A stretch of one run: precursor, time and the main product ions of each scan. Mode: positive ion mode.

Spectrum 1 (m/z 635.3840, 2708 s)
635.3773:32, 575.3591:31, 269.1037:35, 251.0919:100, 233.0809:36, 226.9518:81, 211.0979:71, 209.0789:32, 205.0896:26, 158.9664:52

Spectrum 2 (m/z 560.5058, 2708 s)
558.4728:79, 558.4388:67, 558.3851:50, 557.4448:100, 499.4526:37, 489.3156:43, 347.3080:44, 347.2487:36, 339.2428:44, 305.1351:41

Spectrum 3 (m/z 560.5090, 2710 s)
558.4485:50, 558.3902:33, 557.4880:52, 557.4376:100, 497.3517:24, 471.4221:34, 448.2957:26, 446.2549:23, 389.3184:28, 146.9863:23

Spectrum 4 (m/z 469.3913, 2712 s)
467.3550:9, 467.2482:8, 429.3190:9, 286.0316:10, 268.0186:10, 233.1388:8, 210.1294:7, 174.1187:8, 173.1220:17, 172.1154:100

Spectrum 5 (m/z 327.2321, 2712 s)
298.8112:86, 295.1652:80, 290.1005:86, 281.6955:80, 236.9752:98, 232.0909:100, 223.8888:86, 186.2247:90, 137.0609:82, 124.0333:90

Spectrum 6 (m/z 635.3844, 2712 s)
632.4112:23, 575.3557:22, 572.3872:27, 308.1489:25, 269.1049:23, 251.0923:100, 226.9507:72, 211.0964:52, 209.0808:25, 158.9659:41

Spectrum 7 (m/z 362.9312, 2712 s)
361.2706:48, 361.2318:47, 361.1866:26, 359.2964:14, 359.2491:22, 359.2210:21, 293.1404:15, 226.9537:44, 207.1367:15, 158.9629:100

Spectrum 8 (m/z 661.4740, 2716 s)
658.4943:12, 601.4431:27, 591.4896:9, 549.3376:15, 489.3162:16, 243.0862:10, 226.0783:8, 225.0760:100, 207.0663:17, 179.0717:8

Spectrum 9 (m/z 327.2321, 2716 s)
325.1460:83, 315.1701:70, 254.0777:76, 248.9032:94, 237.1069:100, 230.9140:76, 186.2214:78, 163.1467:69, 149.0932:72, 121.0924:72

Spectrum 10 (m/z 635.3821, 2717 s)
635.3737:30, 632.4125:66, 575.3514:32, 327.2265:31, 308.1525:31, 251.0918:100, 233.0798:30, 226.9508:82, 209.0802:41, 158.9644:29

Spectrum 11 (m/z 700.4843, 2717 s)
641.4602:8, 640.4536:10, 588.3411:13, 327.2248:7, 321.1548:11, 320.1502:36, 274.1435:10, 256.1315:7, 226.9522:36, 184.0738:100

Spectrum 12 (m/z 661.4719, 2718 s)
661.4635:50, 601.4429:35, 591.4955:17, 549.3401:20, 489.3193:23, 377.1917:13, 243.0887:12, 226.0800:15, 225.0769:100, 207.0673:24

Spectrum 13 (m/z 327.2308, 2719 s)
263.1176:100, 225.0991:77, 224.8665:87, 196.1185:85, 175.8295:74, 161.0965:98, 153.0553:81, 147.0846:74, 139.0402:85, 125.0745:85

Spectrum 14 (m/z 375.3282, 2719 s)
361.2639:72, 328.2774:72, 319.1618:92, 305.1687:100, 279.1692:71, 248.0890:72, 193.0922:77, 181.0914:80, 131.0529:79, 123.0487:71

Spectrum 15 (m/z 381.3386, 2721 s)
349.2265:52, 334.1177:52, 267.1224:53, 223.0957:53, 203.1162:55, 165.0837:56, 164.0781:63, 163.0817:56, 137.0543:53, 123.0438:100

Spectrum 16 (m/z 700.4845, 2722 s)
700.4750:27, 640.4564:14, 339.2864:10, 321.1469:7, 320.1503:24, 302.1427:8, 274.1463:12, 226.9527:35, 184.0742:100, 158.9639:7

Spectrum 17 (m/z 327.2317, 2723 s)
299.2220:86, 296.2370:92, 225.0459:76, 205.0483:100, 193.0761:80, 181.0838:78, 165.1653:94, 148.1122:88, 140.0811:86, 123.1189:84

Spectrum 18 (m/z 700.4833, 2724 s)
700.4764:26, 640.4556:11, 588.3514:10, 528.3324:13, 321.1499:12, 320.1492:35, 292.1582:9, 274.1483:17, 226.9528:54, 184.0751:100

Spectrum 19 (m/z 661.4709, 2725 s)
661.4660:69, 658.5048:17, 601.4432:23, 591.4966:21, 549.3407:24, 489.3215:31, 226.0807:18, 225.0773:100, 207.0658:28, 189.0546:13

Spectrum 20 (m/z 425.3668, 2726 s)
425.3629:100, 421.2433:31, 367.2038:18, 295.2285:16, 291.1569:17, 264.1741:18, 233.1143:17, 222.9124:16, 179.1306:16, 107.0904:20

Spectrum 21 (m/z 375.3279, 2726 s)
375.3255:64, 373.2158:100, 371.1696:74, 305.1523:60, 249.1181:69, 241.1517:55, 235.1101:55, 148.1220:57, 147.0833:57, 141.0808:78

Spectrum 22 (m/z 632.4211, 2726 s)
632.4164:50, 572.3925:28, 327.2269:27, 308.1501:28, 293.1742:55, 266.1400:24, 251.0935:100, 233.0859:20, 226.9533:89, 158.9637:41

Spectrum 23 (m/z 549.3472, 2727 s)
549.3406:86, 489.3201:36, 439.2362:15, 437.2167:32, 377.1944:33, 225.0770:100, 207.0668:41, 185.0804:39, 179.0712:20, 161.0620:21

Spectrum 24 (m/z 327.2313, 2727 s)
325.3152:65, 268.2576:58, 268.1603:67, 249.1830:60, 228.9156:55, 215.0701:83, 209.1194:70, 186.2196:100, 167.1383:55, 102.9616:93

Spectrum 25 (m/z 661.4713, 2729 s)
661.4659:60, 659.4902:15, 602.4480:14, 601.4409:32, 591.4930:29, 549.3409:21, 489.3183:19, 225.0754:100, 207.0647:26, 179.0708:19

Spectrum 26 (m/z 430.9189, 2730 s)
429.3297:12, 428.3196:7, 427.3331:5, 427.3034:8, 427.2103:5, 367.2889:7, 227.9552:12, 227.0823:7, 226.9526:100, 158.9635:34

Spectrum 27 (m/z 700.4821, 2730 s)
640.4591:17, 588.3458:12, 321.1521:10, 320.1477:26, 294.9381:10, 274.1443:8, 256.1302:11, 226.9522:72, 184.0743:100, 158.9659:24

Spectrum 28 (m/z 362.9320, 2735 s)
361.2711:46, 361.2318:24, 361.1997:18, 360.2534:16, 359.2488:17, 359.2100:13, 305.1359:11, 251.1257:23, 226.9533:53, 158.9646:100

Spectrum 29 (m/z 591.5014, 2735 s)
589.4309:100, 588.4868:74, 587.4796:54, 587.4175:46, 377.2701:47, 349.2314:75, 235.1337:56, 226.9537:85, 207.0941:56, 158.9662:79

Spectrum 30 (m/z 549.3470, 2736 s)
549.3401:62, 546.3757:17, 490.3191:19, 489.3183:39, 437.2160:20, 377.1936:20, 225.0773:100, 207.0665:39, 179.0726:27, 161.0606:31

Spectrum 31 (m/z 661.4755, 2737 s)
661.4675:46, 658.5028:32, 601.4448:25, 592.4901:17, 591.4984:31, 549.3439:17, 489.3198:25, 226.9560:18, 225.0777:100, 207.0670:37

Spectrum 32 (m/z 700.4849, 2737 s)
640.4490:14, 588.3492:7, 445.2560:8, 320.1502:24, 302.1434:15, 274.1454:21, 226.9522:99, 184.0742:100, 158.9662:26, 124.9995:10

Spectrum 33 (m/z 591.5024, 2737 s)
591.4942:82, 589.5352:41, 589.4807:50, 589.4478:46, 588.4850:45, 588.4482:100, 361.2414:43, 327.2565:38, 236.1275:36, 193.0840:54

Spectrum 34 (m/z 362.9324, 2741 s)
361.2704:25, 361.2283:21, 360.2008:11, 359.2462:10, 359.2100:10, 359.1844:11, 251.1244:12, 226.9526:19, 193.0868:11, 158.9650:100

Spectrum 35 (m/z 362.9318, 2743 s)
361.2697:51, 361.2228:48, 361.1605:18, 360.2645:11, 359.2601:20, 359.2127:15, 297.1163:15, 251.1268:15, 226.9537:50, 158.9651:100

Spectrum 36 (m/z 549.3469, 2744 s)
549.3411:54, 547.3704:12, 546.3747:14, 489.3196:33, 437.2170:16, 377.1939:23, 225.0772:100, 207.0658:40, 179.0711:22, 161.0598:15

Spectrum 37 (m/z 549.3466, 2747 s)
549.3404:47, 546.3782:17, 490.3220:14, 489.3173:31, 437.2134:19, 377.1956:18, 225.0771:100, 207.0662:44, 183.0695:16, 179.0713:18

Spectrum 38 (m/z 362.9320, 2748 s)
361.2672:59, 361.2297:46, 361.1578:28, 359.2513:29, 359.2051:22, 251.1220:23, 227.9516:15, 226.9521:32, 193.0838:15, 158.9647:100

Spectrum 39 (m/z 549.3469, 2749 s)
549.3415:72, 546.3771:27, 490.3213:35, 489.3194:73, 437.2165:27, 377.1956:40, 225.0764:100, 207.0663:50, 185.0830:31, 161.0617:41

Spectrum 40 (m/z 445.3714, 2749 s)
445.3648:100, 443.3453:10, 441.3379:8, 441.2407:8, 402.9150:9, 397.8898:8, 337.1601:10, 333.2831:8, 277.1831:10, 195.0591:9

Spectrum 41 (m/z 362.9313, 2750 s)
361.2691:44, 361.2332:39, 361.1613:17, 359.2546:13, 359.2198:14, 303.2146:15, 284.2893:8, 251.1262:15, 226.9518:36, 158.9662:100

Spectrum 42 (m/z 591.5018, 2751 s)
591.4974:35, 589.4891:100, 589.4370:43, 587.4913:99, 527.4631:54, 355.2906:42, 339.2446:40, 329.1577:34, 221.1242:56, 177.0864:33

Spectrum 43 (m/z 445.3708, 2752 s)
443.3507:100, 401.4074:30, 390.2378:27, 362.3195:26, 329.2032:32, 286.1663:27, 278.1869:31, 263.1288:30, 262.1544:27, 215.0851:26

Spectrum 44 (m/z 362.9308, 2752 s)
361.2711:31, 361.2274:31, 361.2015:21, 361.1616:13, 360.2966:12, 360.2559:9, 305.1425:10, 226.9502:20, 193.0870:10, 158.9647:100

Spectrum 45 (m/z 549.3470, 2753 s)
549.3415:90, 546.3773:48, 489.3169:53, 437.2180:41, 377.1934:39, 225.0767:100, 207.0651:80, 185.0818:60, 183.0662:34, 167.0717:38

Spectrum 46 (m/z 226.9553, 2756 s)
225.1443:39, 211.1273:100, 210.0930:39, 201.1491:36, 196.1105:29, 186.9965:34, 169.0905:34, 158.0975:49, 153.0457:32, 145.0381:30

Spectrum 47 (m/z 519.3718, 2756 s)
519.3641:100, 517.4274:19, 517.3492:15, 516.4463:15, 516.4142:12, 515.3709:12, 473.3203:12, 408.2428:32, 407.2414:62, 355.2911:17

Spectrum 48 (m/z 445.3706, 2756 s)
445.3661:100, 443.3490:17, 385.3067:10, 361.2472:9, 257.1627:7, 237.1114:8, 220.1392:7, 181.0891:8, 174.9345:9, 174.0179:8

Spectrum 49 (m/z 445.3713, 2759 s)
445.3648:100, 443.3477:23, 375.2488:15, 345.1949:27, 317.1766:23, 225.0519:15, 217.2048:13, 197.0836:16, 138.0669:13, 132.9883:15

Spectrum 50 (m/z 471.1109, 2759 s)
471.1059:15, 469.3743:10, 318.9994:10, 286.0309:9, 268.0236:11, 173.1159:20, 172.1165:100, 129.1458:15, 128.1474:17, 99.1146:9

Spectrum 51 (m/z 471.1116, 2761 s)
469.3852:7, 396.1500:6, 308.2206:7, 270.0163:10, 209.0870:8, 174.1151:12, 172.1159:100, 159.1567:6, 117.8718:6, 116.0489:10

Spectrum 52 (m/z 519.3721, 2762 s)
519.3663:100, 517.4214:5, 517.3758:11, 515.4270:6, 474.3022:4, 409.2555:4, 408.2468:22, 407.2421:68, 296.1141:10, 295.1151:16

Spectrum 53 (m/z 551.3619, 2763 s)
549.3410:38, 491.3374:47, 489.3170:39, 439.2274:37, 225.0771:78, 207.0668:44, 185.0826:100, 183.0670:58, 167.0713:66, 139.0766:39

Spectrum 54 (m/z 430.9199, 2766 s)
429.3311:22, 429.2576:27, 428.3384:22, 427.3411:70, 417.2287:20, 319.2193:24, 295.1504:29, 233.1170:19, 226.9548:24, 158.9652:100

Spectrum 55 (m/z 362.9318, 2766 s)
361.3183:23, 361.2730:76, 361.2351:43, 361.2289:23, 360.2206:20, 359.2546:19, 359.2245:19, 303.1559:19, 226.9528:65, 158.9641:100

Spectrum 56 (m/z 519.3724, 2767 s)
517.4423:7, 517.3917:12, 516.4260:9, 515.4619:8, 515.4117:7, 515.3995:7, 459.2932:6, 408.2479:28, 407.2393:100, 295.1144:24

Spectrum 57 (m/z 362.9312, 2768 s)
361.2693:49, 361.2222:28, 361.1593:15, 359.2510:13, 359.2029:15, 284.2933:20, 265.1448:12, 226.9510:54, 193.0800:12, 158.9648:100

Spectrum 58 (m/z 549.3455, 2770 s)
549.3392:58, 546.3769:30, 489.3201:35, 437.2127:29, 377.1931:27, 225.0763:27, 185.0832:43, 183.0655:100, 165.0550:50, 137.0631:24

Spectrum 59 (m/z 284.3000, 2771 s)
269.1215:37, 242.2460:54, 230.9691:59, 214.2603:41, 186.1846:46, 158.1548:69, 130.1470:38, 130.1219:100, 121.1037:86, 116.1092:55

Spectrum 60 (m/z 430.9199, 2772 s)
429.3416:8, 429.2904:8, 428.3409:8, 427.3412:23, 427.2093:4, 388.3601:4, 228.9584:5, 227.9565:5, 226.9522:100, 158.9642:35

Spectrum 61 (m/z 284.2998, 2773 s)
284.2960:100, 277.0566:9, 238.1250:8, 214.2187:11, 172.9723:8, 172.1726:23, 158.1539:19, 149.1347:8, 144.1391:11, 125.0966:7

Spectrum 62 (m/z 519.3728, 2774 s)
519.3652:100, 517.4457:4, 517.3909:3, 515.4421:6, 408.2437:17, 407.2404:58, 333.1682:3, 296.1198:6, 295.1163:10, 179.0979:3

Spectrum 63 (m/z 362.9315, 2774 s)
361.3249:9, 361.2683:38, 361.1679:10, 359.2827:15, 359.2663:11, 359.2134:11, 359.1760:15, 226.9530:41, 193.0891:11, 158.9646:100

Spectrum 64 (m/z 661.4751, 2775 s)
661.4661:60, 658.5012:35, 591.4971:28, 549.3392:35, 243.0916:34, 226.9493:21, 226.0768:29, 225.0778:100, 197.0812:22, 179.0747:29

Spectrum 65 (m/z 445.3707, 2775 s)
445.3642:100, 443.3480:24, 345.1582:16, 291.2268:19, 275.2293:16, 259.1075:15, 233.0982:15, 193.0899:17, 158.9664:20, 142.1309:16

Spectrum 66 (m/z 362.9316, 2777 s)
361.3133:14, 361.2706:45, 361.2374:35, 361.2324:26, 361.1775:13, 359.2571:16, 359.2031:14, 233.1193:12, 226.9516:41, 158.9657:100

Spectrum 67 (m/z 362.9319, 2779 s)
361.2730:40, 361.2357:33, 361.1512:10, 360.2526:14, 359.2625:11, 359.2045:28, 295.1443:11, 284.2994:14, 226.9527:41, 158.9636:100

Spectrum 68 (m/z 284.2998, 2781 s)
284.2964:100, 240.2655:30, 229.0093:26, 202.2163:39, 187.1078:28, 183.9499:35, 158.9913:30, 147.0926:36, 144.1366:28, 127.9553:30

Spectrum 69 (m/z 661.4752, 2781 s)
661.4750:32, 658.4942:18, 592.4987:19, 591.4976:23, 549.3411:12, 377.1960:13, 226.9563:17, 226.0789:14, 225.0771:100, 207.0676:23

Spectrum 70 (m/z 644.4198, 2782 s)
644.4122:100, 642.5328:8, 641.5757:12, 641.5338:7, 641.4971:11, 641.4662:9, 505.3502:8, 439.1512:7, 226.9505:14, 158.9631:7

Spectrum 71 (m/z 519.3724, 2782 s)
519.3676:100, 517.4214:4, 516.4461:5, 515.4321:3, 409.2518:4, 408.2457:19, 407.2426:66, 296.1211:3, 295.1182:12, 277.1111:3

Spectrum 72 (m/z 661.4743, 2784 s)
661.4764:59, 658.5019:14, 591.4979:23, 550.3428:13, 489.3270:14, 226.0783:22, 225.0759:100, 207.0683:17, 179.0742:13, 158.9646:15

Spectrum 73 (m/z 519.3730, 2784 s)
517.4310:5, 517.3670:6, 515.4335:11, 515.3974:7, 463.3036:6, 409.2510:5, 408.2411:24, 407.2411:100, 315.2343:5, 295.1165:24

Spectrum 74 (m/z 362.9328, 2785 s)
361.2711:55, 361.2222:16, 360.2542:12, 359.2570:14, 359.2248:9, 359.1831:10, 293.1381:8, 273.1483:11, 226.9526:37, 158.9648:100

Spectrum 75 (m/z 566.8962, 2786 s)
564.3749:9, 563.3719:15, 505.3534:6, 503.3413:8, 366.9052:8, 227.9489:7, 226.9525:100, 197.0887:8, 159.9702:6, 158.9637:68

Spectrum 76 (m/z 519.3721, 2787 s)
519.3662:100, 517.3861:4, 515.4464:4, 463.3072:4, 409.2448:5, 408.2461:24, 407.2422:69, 295.1189:10, 277.1093:5, 181.0594:4

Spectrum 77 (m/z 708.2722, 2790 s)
671.2339:14, 670.2405:18, 669.2339:58, 668.2430:42, 667.2362:92, 651.2094:23, 335.0717:11, 226.9508:16, 185.0779:20, 184.0747:100

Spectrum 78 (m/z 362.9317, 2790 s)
361.2731:75, 361.2303:36, 361.2003:19, 360.2237:15, 359.2564:26, 359.2021:21, 308.1724:11, 261.0179:12, 226.9512:82, 158.9660:100

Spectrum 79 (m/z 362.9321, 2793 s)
361.2736:37, 361.2200:33, 359.2476:14, 359.2054:21, 275.1609:11, 226.9543:38, 207.1035:11, 165.0847:9, 158.9648:100, 149.0502:8

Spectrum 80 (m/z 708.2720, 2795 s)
671.2204:13, 670.2361:25, 669.2339:46, 668.2396:61, 667.2390:100, 651.2028:22, 435.1173:13, 226.9531:30, 184.0759:87, 158.9655:14

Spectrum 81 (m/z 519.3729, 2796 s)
517.3718:4, 515.4518:5, 515.3833:5, 463.3107:5, 409.2441:4, 408.2435:25, 407.2407:100, 333.1648:4, 295.1148:14, 226.9564:5

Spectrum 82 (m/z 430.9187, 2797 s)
429.3488:15, 428.3493:18, 387.2869:18, 363.2465:12, 319.1936:17, 311.2961:18, 294.1009:17, 283.0694:16, 226.9521:18, 158.9644:100

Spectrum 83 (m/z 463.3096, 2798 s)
463.3051:100, 461.2668:9, 407.2393:14, 353.1846:6, 352.1784:17, 351.1785:50, 337.1680:7, 303.2036:8, 251.1272:6, 237.1167:8

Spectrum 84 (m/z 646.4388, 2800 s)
646.4313:100, 644.4172:51, 586.4131:39, 584.3891:31, 534.2973:40, 474.2828:36, 320.1519:41, 280.1536:38, 262.1436:40, 241.1074:41

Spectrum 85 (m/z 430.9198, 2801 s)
429.2882:5, 427.3422:6, 392.2705:5, 366.3049:9, 365.3001:9, 228.9508:4, 227.9612:6, 226.9527:100, 222.2711:4, 158.9647:44

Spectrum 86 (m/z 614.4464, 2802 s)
614.4379:100, 612.9148:11, 612.4104:30, 611.5164:13, 505.3008:13, 504.3169:12, 503.3211:18, 502.3114:60, 391.1955:12, 390.1933:17

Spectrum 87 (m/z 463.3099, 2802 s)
461.3296:16, 407.2385:16, 393.2192:14, 353.1841:14, 352.1818:21, 351.1789:100, 319.2328:14, 235.1206:20, 221.1181:15, 195.0977:20

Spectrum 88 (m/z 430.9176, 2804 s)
429.3311:14, 429.2995:16, 429.2689:13, 428.3356:15, 427.3430:22, 226.9529:42, 223.0895:13, 184.1708:13, 158.9637:100, 129.0008:12

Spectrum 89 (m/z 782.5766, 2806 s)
723.4893:7, 600.5026:11, 599.5008:26, 577.5210:10, 239.2379:6, 226.9551:8, 185.0785:5, 184.0734:43, 147.9846:7, 146.9826:100

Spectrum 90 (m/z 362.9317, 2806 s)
361.2695:39, 361.2254:22, 361.1880:12, 360.2539:10, 359.2380:13, 359.2235:14, 359.2114:11, 226.9538:37, 159.9677:9, 158.9646:100

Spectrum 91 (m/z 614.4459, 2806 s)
614.4426:100, 612.9163:21, 612.4286:27, 611.5463:14, 503.3233:23, 503.3156:13, 502.3169:42, 447.2912:16, 226.9532:14, 173.0774:10

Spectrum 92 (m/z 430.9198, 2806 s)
429.2956:17, 428.3505:17, 427.3423:32, 375.3871:16, 347.2161:15, 265.1344:18, 226.9534:56, 158.9652:100, 158.8835:16, 144.0650:17

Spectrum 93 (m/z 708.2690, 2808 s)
670.2319:33, 669.2350:73, 668.2429:42, 667.2375:92, 651.2091:17, 433.1254:16, 226.9529:22, 185.0782:10, 184.0738:100, 158.9622:12

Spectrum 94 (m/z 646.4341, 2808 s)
646.4296:100, 644.4089:93, 586.4036:48, 534.3067:44, 302.1426:45, 280.1539:57, 262.1472:59, 241.1066:39, 234.1512:83, 223.0975:56

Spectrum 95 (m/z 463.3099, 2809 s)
461.3456:12, 459.3994:10, 459.3260:14, 443.3492:9, 407.2470:18, 352.1824:10, 351.1791:100, 249.1770:11, 235.1339:10, 209.0803:10

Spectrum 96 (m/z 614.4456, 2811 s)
614.4398:100, 612.9182:32, 612.4073:21, 611.4182:20, 545.4365:20, 503.3133:31, 502.3153:88, 390.1850:33, 370.2666:27, 275.1703:22

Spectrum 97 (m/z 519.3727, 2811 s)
517.4041:18, 516.4615:13, 516.3975:22, 515.4404:10, 515.3911:33, 409.2530:10, 408.2452:31, 407.2404:100, 381.2963:9, 295.1192:14

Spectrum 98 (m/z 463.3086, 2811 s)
461.3593:35, 461.2664:22, 407.2363:27, 403.3213:22, 352.1784:34, 351.1739:100, 295.1099:23, 277.1096:23, 241.0643:22, 226.9487:20

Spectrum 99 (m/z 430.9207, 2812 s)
429.3335:26, 429.2810:22, 428.3427:25, 427.3417:57, 345.2753:20, 293.1414:17, 251.1455:18, 226.9506:16, 158.9633:100, 127.0457:15

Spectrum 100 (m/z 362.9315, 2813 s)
361.2723:42, 361.2310:27, 360.2527:13, 360.2112:11, 359.2666:17, 293.1280:12, 226.9507:31, 158.9912:12, 158.9646:100, 137.0552:9

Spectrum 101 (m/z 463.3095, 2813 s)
461.3521:45, 461.3280:64, 460.3630:32, 387.2092:39, 353.1882:55, 351.1786:100, 307.2313:46, 205.1226:41, 149.0860:35, 141.0551:34

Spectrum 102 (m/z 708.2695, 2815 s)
670.2410:31, 669.2289:45, 668.2354:44, 667.2350:83, 651.1985:20, 433.1216:19, 304.1535:18, 227.9528:16, 226.9518:51, 184.0745:100

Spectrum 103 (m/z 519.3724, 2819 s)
519.3671:100, 517.3828:36, 516.4091:24, 515.3907:45, 459.3824:16, 459.2309:14, 447.7246:15, 407.3375:15, 407.2426:52, 146.0096:13

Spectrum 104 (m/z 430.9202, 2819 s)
429.2905:16, 427.3387:46, 375.2332:18, 373.2276:17, 324.2805:13, 263.1585:16, 228.9524:13, 226.9505:19, 185.9565:13, 158.9652:100

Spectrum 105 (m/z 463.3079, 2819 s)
463.3058:100, 461.2895:21, 461.2488:29, 353.1932:31, 351.1788:24, 309.1678:21, 241.0601:21, 226.9491:21, 195.0927:24, 141.0560:50

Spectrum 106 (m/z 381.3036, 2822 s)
379.2431:90, 377.2146:100, 239.1507:88, 237.1470:73, 223.1043:66, 201.1652:62, 201.0863:65, 175.0338:65, 158.9682:71, 135.1127:66

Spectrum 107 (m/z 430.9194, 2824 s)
429.2950:23, 429.2468:16, 428.3300:14, 427.3368:32, 371.2329:13, 311.2925:17, 226.9537:26, 208.1054:13, 182.1445:14, 158.9644:100

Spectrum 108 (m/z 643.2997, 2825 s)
643.2923:100, 586.4043:27, 534.3114:20, 478.3257:22, 477.3153:51, 474.2834:28, 317.1840:34, 280.1525:57, 262.1426:55, 234.1494:24

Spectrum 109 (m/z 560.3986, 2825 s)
560.3911:100, 558.4931:16, 558.3765:62, 557.4807:19, 449.2735:26, 448.2653:92, 447.2560:18, 446.2518:63, 336.1439:19, 236.1266:34

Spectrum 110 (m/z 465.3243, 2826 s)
465.3207:71, 463.3049:100, 462.3286:33, 353.1932:44, 351.1695:63, 293.1720:29, 255.1537:26, 239.1631:26, 235.1304:61, 141.0560:65

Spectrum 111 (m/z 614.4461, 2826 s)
614.4386:100, 612.4103:10, 611.3552:12, 559.3901:8, 503.3108:17, 502.3110:59, 391.2028:9, 390.1888:14, 207.1063:9, 158.9672:12

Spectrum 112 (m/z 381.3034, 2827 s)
321.1976:86, 223.1348:98, 217.1108:100, 207.1319:84, 205.0823:95, 197.0750:84, 195.0990:100, 179.1010:84, 168.0448:91, 137.0569:84

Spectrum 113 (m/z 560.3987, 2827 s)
560.3919:100, 558.3779:71, 449.2697:37, 448.2674:63, 446.2508:46, 336.1444:37, 236.1311:41, 197.0811:33, 179.0708:30, 151.0745:18

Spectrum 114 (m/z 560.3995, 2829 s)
560.3940:100, 558.3785:71, 557.4943:22, 448.2644:61, 447.2579:28, 446.2510:55, 236.1288:51, 197.0827:49, 181.1231:26, 179.0711:27

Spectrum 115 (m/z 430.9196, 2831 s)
429.2684:12, 375.2167:12, 312.3154:14, 305.2145:13, 280.1861:12, 275.1181:13, 226.9535:57, 194.0878:12, 181.0375:13, 158.9633:100

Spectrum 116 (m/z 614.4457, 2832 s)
612.9269:16, 612.4012:16, 611.5453:16, 611.5021:28, 503.3174:66, 502.3710:25, 502.3161:100, 390.1892:51, 372.1785:17, 264.2763:16

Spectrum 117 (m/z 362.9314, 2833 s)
361.2672:50, 361.2275:34, 361.1714:20, 360.2539:16, 359.2508:24, 359.2124:29, 341.3123:14, 226.9504:43, 191.1066:13, 158.9646:100

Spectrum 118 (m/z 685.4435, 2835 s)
685.4368:100, 683.6686:13, 683.5521:13, 682.5266:10, 644.2972:20, 643.2944:46, 617.5141:13, 432.0359:8, 226.9539:9, 184.0738:18

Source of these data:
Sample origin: Homo sapiens
Acquired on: maXis
Preparation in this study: Sputum collected in liquid nitrogen dewar; extracted with ethyl acetate and methanol; 1 hour HPLC run on maXis QTOF.
Material: sputum
Method: maXis, HPLC 1 hour
Clinical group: cystic fibrosis
Dataset: HPLC CF Sputa Ex v St May 2014 maxis
